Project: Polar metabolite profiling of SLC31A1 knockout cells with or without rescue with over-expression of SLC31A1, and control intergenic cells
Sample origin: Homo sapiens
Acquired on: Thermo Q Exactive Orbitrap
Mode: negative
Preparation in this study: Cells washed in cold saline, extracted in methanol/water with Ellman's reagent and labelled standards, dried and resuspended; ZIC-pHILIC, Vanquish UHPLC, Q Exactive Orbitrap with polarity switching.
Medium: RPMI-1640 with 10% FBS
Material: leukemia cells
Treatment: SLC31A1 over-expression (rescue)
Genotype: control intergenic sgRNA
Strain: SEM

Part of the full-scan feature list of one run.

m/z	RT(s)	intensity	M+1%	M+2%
277.943	359	1.6e6	-	-
200.017	359	1.1e6	-	-
394.930	359	7.7e5	-	-
230.981	359	5.1e5	-	-
112.999	359	5.0e5	-	-
115.076	359	4.9e5	-	-
625.949	360	1.8e6	22	-
593.977	360	1.1e6	-	-
503.007	360	1.1e6	-	-
534.979	360	8.1e5	-	-
335.016	360	6.9e5	-	-
83.025	361	3.9e6	-	-
148.051	361	1.3e6	-	-
110.036	361	9.7e5	-	-
75.009	361	5.6e5	-	-
99.020	364	7.7e5	-	-
196.978	366	4.1e6	-	-
260.980	366	1.7e6	-	-
231.982	366	1.2e6	-	-
139.989	366	1.0e6	-	-
153.991	366	8.2e5	-	-
98.025	366	6.5e5	-	-
229.958	366	6.2e5	-	-
110.991	367	2.5e6	-	-
534.979	367	1.9e6	24	-
87.885	367	1.2e6	-	-
170.996	367	1.1e6	-	-
140.982	367	9.4e5	-	-
200.017	367	7.6e5	-	-
426.954	367	7.5e5	-	-
227.004	367	6.7e5	-	-
87.883	367	6.4e5	-	-
84.331	367	5.0e5	-	-
394.992	368	5.2e6	-	-
260.993	368	4.4e6	12	11
394.944	368	4.3e6	-	-
394.986	368	2.7e6	-	-
275.979	368	2.7e6	-	-
303.974	368	2.3e6	13	-
394.930	368	2.2e6	-	-
261.980	368	1.3e6	-	-
398.956	368	1.2e6	-	-
566.969	368	7.7e5	22	-
301.011	368	4.8e5	-	-
128.035	369	3.8e6	-	-
198.014	369	3.0e6	-	-
273.976	369	2.4e6	-	-
242.981	369	7.5e5	-	-
232.973	369	5.7e5	-	-
625.949	370	4.8e6	28	14
426.937	370	4.6e6	17	10
606.053	370	3.5e6	26	-
276.987	370	3.4e6	-	-
641.944	370	2.3e6	33	13
245.971	370	2.1e6	-	-
461.982	370	2.1e6	-	-
410.959	370	1.9e6	15	-
416.947	370	1.7e6	18	-
321.985	370	1.5e6	-	-
277.996	370	1.1e6	-	-
335.016	370	1.1e6	15	12
492.932	370	9.2e5	-	-
395.180	370	7.3e5	-	-
583.015	370	6.7e5	-	-
365.974	370	5.5e5	-	-
380.987	370	5.0e5	-	-
107.036	372	4.9e6	-	-
83.025	372	4.8e6	-	-
462.918	372	4.5e6	27	-
106.996	372	4.2e6	-	-
494.890	372	3.9e6	30	14
123.999	372	3.2e6	-	-
132.057	372	2.9e6	-	-
145.052	372	2.9e6	-	-
131.036	372	2.6e6	-	-
187.022	372	1.9e6	-	-
122.025	372	1.7e6	-	-
245.030	372	1.5e6	-	-
503.007	372	1.5e6	-	-
134.036	372	1.5e6	-	-
171.067	372	1.5e6	-	-
120.057	372	1.4e6	-	-
136.051	372	1.4e6	-	-
118.041	372	1.4e6	-	-
229.977	372	1.4e6	-	-
464.004	372	1.3e6	-	-
92.025	372	1.3e6	-	-
170.996	372	1.3e6	-	-
130.041	372	1.3e6	-	-
286.919	372	1.2e6	-	-
159.067	372	1.2e6	-	-
157.052	372	1.2e6	-	-
123.056	372	1.1e6	-	-
105.046	372	1.1e6	-	-
139.007	372	1.0e6	-	-
133.052	372	9.9e5	-	-
199.022	372	9.7e5	-	-
116.928	372	9.5e5	-	-
135.020	372	8.8e5	-	-
293.176	372	8.2e5	-	-
176.056	372	8.0e5	-	-
110.036	372	7.9e5	-	-
140.072	372	7.8e5	-	-
108.004	372	7.4e5	-	-
160.051	372	7.3e5	-	-
144.056	372	7.1e5	-	-
108.020	372	7.0e5	-	-
297.912	372	6.9e5	-	-
188.045	372	6.4e5	-	-
288.917	372	6.4e5	-	-
123.009	372	6.1e5	-	-
198.004	372	6.0e5	-	-
150.002	372	5.7e5	-	-
123.020	372	5.5e5	-	-
143.108	372	5.5e5	-	-
82.030	372	5.2e5	-	-
119.025	372	5.1e5	-	-
586.982	372	5.0e5	-	-
270.101	373	4.5e6	-	-
593.978	373	2.0e6	31	8
561.987	373	5.8e5	-	-
458.902	373	5.1e5	-	-
574.081	373	8.7e5	-	-
227.004	375	6.0e5	-	-
276.987	377	5.1e6	-	-
260.993	377	3.7e6	-	-
98.743	377	1.9e6	-	-
395.000	377	1.7e6	-	-
203.082	377	1.3e6	-	-
163.062	377	1.3e6	-	-
124.051	377	1.1e6	-	-
277.996	377	9.9e5	-	-
150.067	377	8.8e5	-	-
185.986	377	7.3e5	-	-
395.172	377	7.3e5	-	-
242.103	377	6.3e5	-	-
583.014	377	6.1e5	-	-
121.041	377	5.5e5	-	-
279.939	377	5.1e5	-	-
186.045	378	4.6e6	-	-
109.041	378	3.2e6	-	-
148.044	378	8.8e5	-	-
122.991	380	3.8e6	-	-
275.979	380	3.7e6	-	-
426.937	380	3.4e6	-	-
273.976	380	3.2e6	19	-
245.971	380	2.7e6	-	-
303.974	380	2.3e6	-	-
237.124	380	1.9e6	-	-
122.036	380	1.5e6	-	-
148.051	380	1.5e6	-	-
606.053	380	1.4e6	-	-
200.017	380	1.3e6	-	-
199.010	380	1.2e6	-	-
398.956	380	1.2e6	-	-
95.025	380	1.1e6	-	-
261.980	380	1.1e6	-	-
232.973	380	1.1e6	-	-
461.982	380	1.0e6	-	-
534.979	380	9.9e5	-	-
184.961	380	9.2e5	-	-
242.981	380	8.7e5	-	-
177.078	380	8.2e5	-	-
113.036	380	8.0e5	-	-
641.944	380	8.0e5	-	-
166.062	380	7.8e5	-	-
120.999	380	7.4e5	-	-
271.105	380	7.3e5	-	-
301.011	380	7.1e5	-	-
380.986	380	6.9e5	-	-
150.031	380	6.7e5	-	-
161.047	380	6.6e5	-	-
309.915	380	6.2e5	-	-
394.753	380	5.4e5	-	-
138.031	380	5.4e5	-	-
244.987	380	5.4e5	-	-
283.264	380	5.1e5	-	-
194.011	380	4.9e5	-	-
422.996	380	4.8e5	-	-
273.976	385	3.1e6	-	-
275.979	385	3.0e6	-	-
394.944	385	2.0e6	-	-
303.974	385	1.9e6	13	-
139.989	385	1.6e6	-	-
232.973	385	1.1e6	-	-
140.982	385	1.1e6	-	-
242.981	385	9.9e5	-	-
82.041	385	9.6e5	-	-
606.053	385	9.5e5	-	-
273.005	385	9.3e5	-	-
227.004	385	7.5e5	-	-
230.981	385	6.3e5	-	-
97.041	386	1.1e6	-	-
91.030	386	8.2e5	-	-
72.993	386	5.6e5	-	-
107.036	388	3.8e6	-	-
132.057	388	1.6e6	-	-
131.036	388	1.6e6	-	-
171.067	388	1.1e6	-	-
130.041	388	1.1e6	-	-
